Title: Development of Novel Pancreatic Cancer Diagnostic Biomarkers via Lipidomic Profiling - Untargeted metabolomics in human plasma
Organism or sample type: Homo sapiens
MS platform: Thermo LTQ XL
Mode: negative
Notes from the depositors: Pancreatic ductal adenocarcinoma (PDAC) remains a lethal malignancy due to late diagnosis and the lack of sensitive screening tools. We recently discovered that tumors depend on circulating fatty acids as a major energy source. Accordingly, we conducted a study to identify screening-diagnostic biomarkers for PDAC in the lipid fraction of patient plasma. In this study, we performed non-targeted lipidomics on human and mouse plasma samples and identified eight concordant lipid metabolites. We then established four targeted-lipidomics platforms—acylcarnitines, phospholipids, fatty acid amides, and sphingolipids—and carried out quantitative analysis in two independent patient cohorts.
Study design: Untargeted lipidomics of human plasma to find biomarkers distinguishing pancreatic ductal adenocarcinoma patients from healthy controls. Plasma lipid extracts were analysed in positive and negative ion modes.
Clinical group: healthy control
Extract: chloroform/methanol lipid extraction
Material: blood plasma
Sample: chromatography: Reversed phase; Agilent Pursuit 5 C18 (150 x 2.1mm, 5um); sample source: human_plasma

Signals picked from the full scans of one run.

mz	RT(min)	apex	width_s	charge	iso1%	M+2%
564.341	5.03	8.7e5	6	1	34	-
833.514	5.09	5.7e4	5	1	51	-
409.309	5.11	5.2e4	4	-	-	-
170.944	5.17	1.6e4	7	-	-	-
658.477	5.19	3.9e4	4	-	-	-
118.992	5.20	1.9e4	10	-	-	-
883.529	5.20	1.7e4	7	-	-	-
157.011	5.21	4.5e4	12	-	-	-
818.551	5.23	2.0e4	4	-	-	-
491.338	5.26	6.6e4	4	-	-	-
393.238	5.34	1.1e5	6	-	-	-
283.263	5.35	3.2e5	5	1	18	-
329.268	5.35	7.7e4	4	-	-	-
367.239	5.36	3.5e5	4	1	18	-
835.529	5.36	6.4e4	6	-	-	-
372.302	5.37	1.2e5	5	-	-	-
370.277	5.37	1.1e5	6	-	-	-
353.304	5.37	6.9e4	4	-	-	-
909.545	5.38	5.1e4	7	-	-	-
309.278	5.38	1.6e5	4	-	-	-
343.993	5.38	1.0e5	17	-	-	-
293.174	5.38	7.7e4	14	-	-	-
393.254	5.39	1.2e5	4	-	-	-
139.007	5.39	8.5e4	13	-	-	-
419.254	5.41	4.2e4	4	-	-	-
130.944	5.41	3.9e4	10	-	-	-
192.972	5.42	4.6e4	4	-	-	-
885.544	5.43	3.1e5	8	1	53	16
861.546	5.47	1.2e5	9	1	48	-
218.971	5.47	3.4e4	5	-	-	-
162.982	5.50	3.6e4	90	-	-	-
129.975	5.50	3.5e4	6	-	-	-
145.801	5.50	2.8e4	4	-	-	-
157.011	5.50	5.7e4	26	-	-	-
327.264	5.54	1.5e5	4	1	19	-
118.992	5.55	2.4e4	47	-	-	-
887.560	5.65	3.1e4	12	1	50	-
293.174	5.79	2.1e4	8	-	-	-
381.335	5.83	2.0e4	3	-	-	-
248.959	5.88	2.7e5	34	-	-	-
180.972	5.88	1.9e5	38	-	-	-
316.946	5.88	1.5e5	27	-	-	-
238.931	5.88	4.7e4	26	-	-	-
452.921	5.88	2.1e4	20	-	-	-
104.954	5.88	2.0e4	25	-	-	-
113.989	5.88	1.9e4	23	-	-	-
240.927	5.88	1.4e4	7	-	-	-
384.933	5.90	5.5e4	26	-	-	-
306.917	5.90	2.9e4	26	-	-	-
102.957	5.92	5.7e4	29	-	-	-
170.944	5.92	2.2e4	24	-	-	-
729.611	5.97	3.8e4	7	1	45	-
719.530	6.05	1.1e5	7	1	40	-
787.517	6.07	2.0e4	5	-	-	-
653.580	6.11	3.2e4	7	-	-	-
813.533	6.16	2.1e4	8	-	-	-
745.546	6.19	1.3e5	8	1	45	11
110.984	6.22	1.7e4	9	-	-	-
554.476	6.23	1.8e4	4	-	-	-
104.954	6.25	1.1e4	6	-	-	-
384.933	6.27	3.0e4	15	-	-	-
306.918	6.27	1.4e4	12	-	-	-
733.546	6.42	4.9e4	6	1	41	-
218.971	6.43	1.7e4	42	-	-	-
113.989	6.43	1.3e4	15	-	-	-
800.541	6.47	1.5e4	3	-	-	-
172.966	6.48	1.3e4	13	-	-	-
824.539	6.54	1.1e5	12	1	49	13
154.974	6.56	1.2e5	11	-	-	-
128.974	6.56	6.8e4	4	-	-	-
102.975	6.56	5.9e4	3	-	-	-
110.984	6.56	5.2e4	11	-	-	-
250.144	6.56	2.8e4	6	-	-	-
206.988	6.56	1.1e4	4	-	-	-
892.528	6.63	7.4e3	4	-	-	-
157.011	6.65	1.1e4	4	-	-	-
180.972	6.66	3.6e4	7	-	-	-
248.959	6.66	2.5e4	5	-	-	-
850.555	6.66	1.6e4	7	-	-	-
800.540	6.68	1.4e4	5	-	-	-
139.007	6.71	1.2e4	9	-	-	-
815.549	6.72	1.4e4	7	-	-	-
747.561	6.76	2.1e5	8	1	43	11
850.556	6.86	6.3e4	10	1	54	17
102.975	6.88	4.3e4	7	-	-	-
776.540	6.94	1.7e4	7	-	-	-
773.578	6.94	1.1e4	6	-	-	-
218.971	6.94	6.8e3	6	-	-	-
115.213	6.96	6.6e3	11	-	-	-
582.507	6.99	1.8e4	8	1	37	-
826.555	7.04	8.6e4	9	1	54	12
749.578	7.08	1.3e4	6	-	-	-
804.561	7.13	1.3e4	12	-	-	-
802.555	7.18	1.0e5	14	1	49	-
746.509	7.26	1.1e4	5	-	-	-
248.959	7.32	1.4e4	5	-	-	-
852.571	7.36	4.9e4	9	1	56	-
154.974	7.42	2.4e5	5	-	-	-
140.994	7.42	1.8e5	10	-	-	-
469.323	7.42	1.0e5	5	-	-	-
128.975	7.42	9.8e4	3	-	-	-
110.984	7.42	6.5e4	17	-	-	-
102.976	7.42	6.0e4	4	-	-	-
218.971	7.42	4.0e4	4	-	-	-
293.174	7.42	3.3e4	3	-	-	-
722.509	7.44	9.3e4	5	1	44	-
495.322	7.44	9.1e4	10	-	-	-
112.985	7.46	1.6e6	4	-	-	-
828.571	7.47	3.5e4	20	1	50	-
112.985	7.52	3.0e6	6	1	2	1
748.524	7.52	6.9e4	8	1	44	-
102.957	7.53	2.2e4	7	-	-	-
180.972	7.56	1.5e5	7	-	-	-
248.959	7.56	1.2e5	8	-	-	-
157.011	7.56	6.9e4	7	-	-	-
581.523	7.56	6.1e4	6	-	-	-
129.975	7.56	4.1e4	6	-	-	-
343.993	7.56	2.8e4	14	-	-	-
139.007	7.56	2.4e4	10	-	-	-
293.174	7.57	2.0e4	4	-	-	-
316.946	7.58	2.9e4	6	-	-	-
786.561	7.61	1.3e4	4	-	-	-
812.576	7.64	1.5e4	5	-	-	-
158.978	7.64	8.9e3	6	-	-	-
218.971	7.65	1.7e4	11	-	-	-
775.592	7.70	7.0e4	6	1	44	-
778.556	7.74	2.1e4	7	1	48	-
878.587	7.77	2.6e4	9	1	60	-
102.975	7.79	2.0e4	11	-	-	-
115.231	7.82	5.9e3	7	-	-	-
804.572	7.89	1.0e5	12	1	46	14
854.587	8.03	5.9e4	9	1	59	15
248.959	8.09	2.0e4	6	-	-	-
157.011	8.10	9.4e3	4	-	-	-
830.587	8.21	8.6e4	16	1	48	13
250.143	8.24	1.9e4	45	-	-	-
139.007	8.29	8.2e3	13	-	-	-
898.574	8.30	8.0e3	9	-	-	-
384.934	8.44	1.7e4	9	-	-	-
238.931	8.44	1.3e4	8	-	-	-
750.540	8.48	1.6e4	8	-	-	-
218.971	8.57	2.0e4	89	-	-	-
856.603	8.59	4.3e4	13	1	59	-
250.144	8.60	1.0e4	9	-	-	-
172.966	8.62	1.4e4	47	-	-	-
157.011	8.68	1.7e4	50	-	-	-
113.989	8.74	1.1e4	36	-	-	-
174.955	8.76	1.2e4	14	-	-	-
238.931	8.77	2.2e4	14	-	-	-
306.918	8.77	1.4e4	8	-	-	-
248.959	8.79	1.9e5	17	-	-	-
180.972	8.79	1.4e5	30	-	-	-
316.946	8.79	9.3e4	14	-	-	-
384.933	8.79	3.4e4	13	-	-	-
102.957	8.79	2.7e4	18	-	-	-
129.975	8.79	1.1e4	7	-	-	-
452.920	8.82	1.2e4	6	-	-	-
803.624	8.95	5.2e4	12	1	47	-
829.639	8.95	3.4e4	21	1	55	-
172.966	9.04	1.3e4	33	-	-	-
832.602	9.14	4.3e4	16	1	45	-
110.984	9.16	4.5e4	27	-	-	-
855.655	9.17	4.2e4	17	-	-	-
250.144	9.20	9.8e3	11	-	-	-
856.659	9.21	2.3e4	17	-	-	-
249.962	9.46	9.5e3	5	-	-	-
102.957	9.52	5.5e4	10	-	-	-
162.982	9.52	2.8e4	217	-	-	-
157.011	9.52	2.7e4	62	-	-	-
118.992	9.52	2.1e4	143	-	-	-
113.989	9.52	1.9e4	68	-	-	-
343.993	9.52	1.8e4	124	-	-	-
104.954	9.52	1.7e4	13	-	-	-
817.639	9.67	1.6e4	10	-	-	-
249.963	9.82	1.3e4	4	-	-	-
112.985	9.96	8.6e5	69	-	-	-
843.655	9.96	2.2e4	25	-	-	-
249.963	10.06	1.2e4	17	-	-	-
180.972	10.12	2.2e5	65	-	-	-
238.931	10.12	3.9e4	59	-	-	-
129.975	10.12	2.2e4	41	-	-	-
104.954	10.12	1.7e4	34	-	-	-
248.959	10.20	2.9e5	62	-	-	-
316.946	10.20	1.5e5	60	-	-	-
452.920	10.20	2.6e4	25	-	-	-
384.933	10.22	6.5e4	57	-	-	-
306.918	10.22	2.9e4	25	-	-	-
170.944	10.22	1.8e4	57	-	-	-
242.943	10.22	1.3e4	11	-	-	-
374.905	10.22	1.2e4	6	-	-	-
174.955	10.29	2.5e4	59	-	-	-
218.971	10.37	1.5e4	35	-	-	-
118.992	10.39	1.5e4	33	-	-	-
831.654	10.41	4.2e4	17	1	54	-
250.143	10.46	1.0e4	9	-	-	-
925.656	10.46	7.9e3	6	-	-	-
857.670	10.47	7.1e4	18	1	50	15
110.984	10.53	3.9e4	20	-	-	-
172.966	10.53	1.1e4	19	-	-	-
139.007	10.53	1.0e4	10	-	-	-
